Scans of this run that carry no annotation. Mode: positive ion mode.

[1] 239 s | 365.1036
mass|Intensity %
90.978|100
91.033|3
136.060|59
136.111|3
152.164|3
177.064|28
254.077|10
311.956|3
328.032|15

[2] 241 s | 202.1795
mass|Intensity %
85.064|100
88.075|89
121.957|37
140.956|16
152.976|55
159.903|91
159.948|6
163.914|29
163.954|3
176.124|3

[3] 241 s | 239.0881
mass|Intensity %
71.049|89
71.078|8
114.952|13
152.904|75
152.917|39
157.889|100
160.958|45
181.134|61
197.974|13
198.849|34
199.853|9
211.877|29

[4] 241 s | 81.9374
mass|Intensity %
81.936|100

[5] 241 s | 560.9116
mass|Intensity %
80.946|48
80.971|3
97.027|100
137.064|64
281.895|3
379.715|9
390.332|13
403.089|3
407.849|27
407.895|4
408.856|37
414.159|17
415.847|3
431.224|5
441.476|29
441.523|4
444.745|6
447.891|24
448.886|19
457.201|15
477.005|8
484.768|40
484.830|4
497.601|4
545.950|55

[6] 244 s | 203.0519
mass|Intensity %
68.982|71
69.019|4
76.995|3
86.055|100
107.050|51
107.086|6
114.897|95
114.944|5
122.951|43
130.064|48
136.060|19
143.971|51

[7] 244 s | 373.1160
mass|Intensity %
74.005|100
74.040|4
136.913|13
136.928|6
190.005|12
227.045|55
227.112|3
242.891|50
247.959|5
266.789|8
274.940|4
275.026|2
275.044|2
275.842|19
287.996|6
290.898|15
292.900|19
319.785|5
324.016|10
334.861|10
361.045|4

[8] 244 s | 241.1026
mass|Intensity %
68.962|9
84.958|41
95.084|68
95.111|6
108.043|10
128.959|8
134.917|100
134.958|9
134.980|3
171.980|20
171.993|16
172.857|17
196.177|23
222.915|45
223.101|14
223.758|19
223.803|8

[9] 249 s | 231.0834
mass|Intensity %
74.061|72
74.093|5
84.959|75
92.902|40
119.032|100
119.092|4
132.101|83
139.867|4
141.998|42
150.911|68
179.801|10
189.888|16
198.928|82
198.991|7
205.861|76
205.943|3
212.946|13
231.080|86

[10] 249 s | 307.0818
mass|Intensity %
69.032|76
69.074|3
76.020|84
96.970|100
97.013|4
130.045|23
131.043|77
141.958|36
171.191|7
179.047|44
190.988|4
204.835|52
222.906|28
244.852|39
261.803|27

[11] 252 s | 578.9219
mass|Intensity %
134.052|12
136.060|63
136.111|2
137.057|100
321.266|6
398.833|14
398.875|35
398.979|3
427.828|4
446.774|14
449.293|5
453.126|9
453.148|4
458.736|20
478.745|23
489.264|39
494.658|6
510.410|8
514.734|4
545.788|31
560.913|78
561.261|5
561.755|8

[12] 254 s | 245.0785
mass|Intensity %
84.959|100
85.005|2
115.116|6
115.131|2
130.882|54
136.060|94
136.889|8
191.093|6
229.046|37

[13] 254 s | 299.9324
mass|Intensity %
68.028|10
84.079|48
84.109|3
102.945|23
102.972|2
115.956|51
116.017|4
129.052|10
131.928|31
131.978|2
132.110|4
133.931|48
136.061|38
169.090|9
178.831|32
182.149|2
183.235|11
184.095|40
202.103|26
221.125|8
230.870|10
248.755|6
253.083|100
253.152|5
297.315|38

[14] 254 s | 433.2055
mass|Intensity %
84.959|100
84.985|6
97.026|75
101.002|54
104.915|39
144.028|16
173.082|71
207.203|7
220.992|20
312.048|39
326.836|60
356.183|27
384.876|31

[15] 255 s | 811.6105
mass|Intensity %
105.898|12
110.001|19
127.104|8
148.174|10
180.790|16
335.165|4
514.924|11
566.169|22
566.242|8
588.427|13
609.981|8
682.646|19
723.596|40
734.074|15
749.258|4
752.804|13
760.310|53
769.783|100
769.857|13
778.630|72
796.645|11
798.852|4

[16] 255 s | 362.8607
mass|Intensity %
60.045|54
70.027|64
129.101|56
129.150|3
136.990|62
152.053|27
156.952|6
203.052|70
203.083|14
248.912|17
259.832|5
278.907|49
282.881|100
282.930|13
300.910|12
302.776|50
305.830|87
305.884|7
305.914|4
324.316|21
347.856|5

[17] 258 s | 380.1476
mass|Intensity %
94.905|6
97.029|57
105.035|100
105.094|4
113.144|4
136.062|70
136.095|6
136.114|4
144.009|45
144.053|3
144.076|2
162.021|50
162.062|5
177.061|11
180.876|28
180.907|3
197.027|6
225.156|37
234.078|7
247.931|27
273.303|3
281.980|84
282.053|5
320.898|8
322.194|5
326.842|30
339.263|33
353.202|4

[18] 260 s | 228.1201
mass|Intensity %
84.959|29
84.992|2
112.076|100
112.120|6
127.863|46
127.929|2
158.922|16
182.931|3
216.766|6

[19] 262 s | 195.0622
mass|Intensity %
84.960|100
84.999|6
92.966|26
92.985|6
120.953|32
121.095|5
124.964|38
124.985|7
132.903|48
133.153|5
154.128|32

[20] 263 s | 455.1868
mass|Intensity %
70.105|18
136.062|69
264.817|40
360.742|6
375.661|13
377.005|75
377.058|5
384.427|6
410.920|12
423.221|100
423.274|16
423.307|7
439.750|41
455.189|38

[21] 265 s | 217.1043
mass|Intensity %
60.059|3
96.960|52
97.000|4
97.992|7
111.043|14
113.965|15
114.945|35
118.919|38
134.083|54
136.930|100
171.116|4
180.920|29
191.002|6
198.925|30
205.170|3
217.101|44

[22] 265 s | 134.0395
mass|Intensity %
60.986|100
61.017|5
61.039|1
63.003|40
63.031|3
63.042|3
90.995|25
91.021|2
92.903|43
92.938|2
93.010|31
102.928|15
104.011|22
104.057|2
107.974|6
118.917|4
119.034|6
119.103|9
120.037|23

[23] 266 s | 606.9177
mass|Intensity %
84.957|35
152.058|76
152.083|11
180.019|5
250.095|100
407.902|6
408.155|10
427.245|9
446.888|62
469.738|17
470.146|33
475.884|73
480.339|11
483.677|6
483.948|26
484.212|42
484.243|25
484.848|17
485.394|11
492.771|26
510.125|73
512.669|23
526.148|21
532.560|27
540.756|9
540.926|10
545.840|6
560.904|80
560.980|6
561.203|38
561.909|20
564.271|8
578.151|11
588.697|30
591.137|10
591.943|24

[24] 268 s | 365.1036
mass|Intensity %
82.943|56
88.951|32
93.058|15
121.022|6
121.990|5
183.029|21
212.267|13
237.868|19
267.092|100
267.162|9
267.181|4
296.747|10
302.050|4
307.247|25
318.907|20
336.815|8
365.102|23

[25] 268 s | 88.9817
mass|Intensity %
60.984|38
61.006|14
72.935|41
81.936|100
81.977|2
82.007|7

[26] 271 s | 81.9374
mass|Intensity %
81.937|100
81.970|4
81.988|2

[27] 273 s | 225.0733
mass|Intensity %
70.956|64
122.157|26
128.983|68
129.013|5
138.986|88
139.044|4
142.925|100
142.994|5
148.030|25
183.231|3

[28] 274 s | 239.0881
mass|Intensity %
82.898|4
83.061|40
84.960|100
84.992|7
128.152|4
152.920|19
174.848|5
182.876|43
206.243|3
221.246|6
222.915|7

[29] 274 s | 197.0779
mass|Intensity %
85.964|59
85.993|4
100.969|43
101.012|3
134.907|40
134.948|3
138.964|67
139.008|3
139.962|100
139.999|8
140.014|6
153.069|32
156.930|16

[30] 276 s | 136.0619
mass|Intensity %
81.939|77
88.012|68
88.054|3
99.056|18
109.943|57
109.965|5
118.920|61
119.033|67
120.950|57
121.027|9
136.059|100

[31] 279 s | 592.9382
mass|Intensity %
97.027|27
97.048|4
99.080|39
123.936|12
136.061|100
136.114|2
152.170|6
231.074|22
312.833|36
312.915|2
320.088|9
364.743|2
446.875|27
463.179|3
465.060|6
493.692|41
517.204|73
517.291|6
540.011|4
559.591|25
561.904|14
562.217|9
574.910|17

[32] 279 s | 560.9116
mass|Intensity %
71.031|10
136.059|100
202.056|4
290.233|5
333.974|6
383.333|2
410.103|8
422.369|4
447.911|35
448.325|6
448.501|3
484.707|6
498.762|2
501.689|53
510.372|11
527.438|8
542.893|30
542.954|2
560.904|24

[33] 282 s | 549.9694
mass|Intensity %
76.058|6
136.061|100
136.105|4
137.056|34
137.107|1
217.042|8
230.174|8
304.359|7
322.314|2
343.185|8
343.875|4
344.081|5
378.885|15
416.662|5
417.280|12
449.860|11
451.991|49
452.422|8
457.007|7
460.782|17
463.286|22
470.755|17
474.651|8
491.667|11
500.692|18
500.740|3
515.694|22
531.697|11
532.962|25
535.029|6

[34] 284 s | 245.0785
mass|Intensity %
66.963|100
66.999|4
115.030|5
123.157|8
133.011|7
144.911|19
172.862|59
172.935|3
177.062|56
177.122|4
177.151|3
182.936|41
188.922|28
188.970|3
189.029|66
196.949|67
209.871|22

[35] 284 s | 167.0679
mass|Intensity %
84.960|100
84.995|8
96.939|16
96.957|22
97.944|3
146.088|1

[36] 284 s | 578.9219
mass|Intensity %
83.003|4
135.932|11
136.058|5
136.834|11
214.914|31
292.898|80
312.041|25
343.260|9
350.871|25
360.800|9
380.979|25
420.340|39
430.877|25
438.391|11
445.809|26
446.878|62
448.826|6
465.192|57
475.879|63
512.209|100
514.932|16
522.270|4
525.350|13
525.543|8
531.156|32
531.205|5
531.468|14
532.655|51
533.960|40
534.013|5
562.490|17
566.902|16

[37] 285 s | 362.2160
mass|Intensity %
84.957|53
84.995|2
85.010|2
97.029|82
97.054|10
97.074|4
136.061|100
136.115|7
148.060|12
152.058|32
152.083|6
152.126|2
160.812|9
207.869|7
217.202|9
244.911|2
251.990|6
254.867|3
267.772|4
270.318|38
271.890|47
271.963|2
272.891|6
283.791|12
287.839|24
292.697|8
306.158|19
320.244|3
326.281|50
326.325|8

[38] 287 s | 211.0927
mass|Intensity %
94.966|38
95.009|3
96.961|100
97.016|3
113.962|66
114.024|2
128.055|22
128.075|4
128.114|6
128.133|2
138.960|71
139.011|3
139.023|1
152.979|52
154.898|11
154.974|34
155.035|2
194.949|76
195.000|7

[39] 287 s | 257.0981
mass|Intensity %
75.043|39
142.920|50
142.952|9
171.001|74
171.047|4
173.842|20
176.912|33
185.872|49
187.001|11
198.931|100
200.917|31
215.999|43
216.020|14
218.938|64
246.118|11

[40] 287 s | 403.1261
mass|Intensity %
76.019|36
84.041|58
84.071|4
119.036|100
129.047|73
129.075|8
136.061|95
162.019|80
233.059|32
285.195|22
285.867|68
326.847|87
328.843|57
328.877|12
338.777|57
338.809|11
350.944|9

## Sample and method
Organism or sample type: Homo sapiens
Mass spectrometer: 6540 Q-TOF LC/MS
Preparation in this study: Intracellular metabolites extracted with cold acetonitrile/water and methanol:ACN:water; HSS T3 C18 reversed-phase UPLC, Agilent 6540 Q-TOF, positive mode, data-dependent MS/MS.
This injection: treatment: anti-CD3/CD28 antibodies; material: MAIT cells (CD161+ TCR Va7.2+), intracellular extract; time: 16 h
Study: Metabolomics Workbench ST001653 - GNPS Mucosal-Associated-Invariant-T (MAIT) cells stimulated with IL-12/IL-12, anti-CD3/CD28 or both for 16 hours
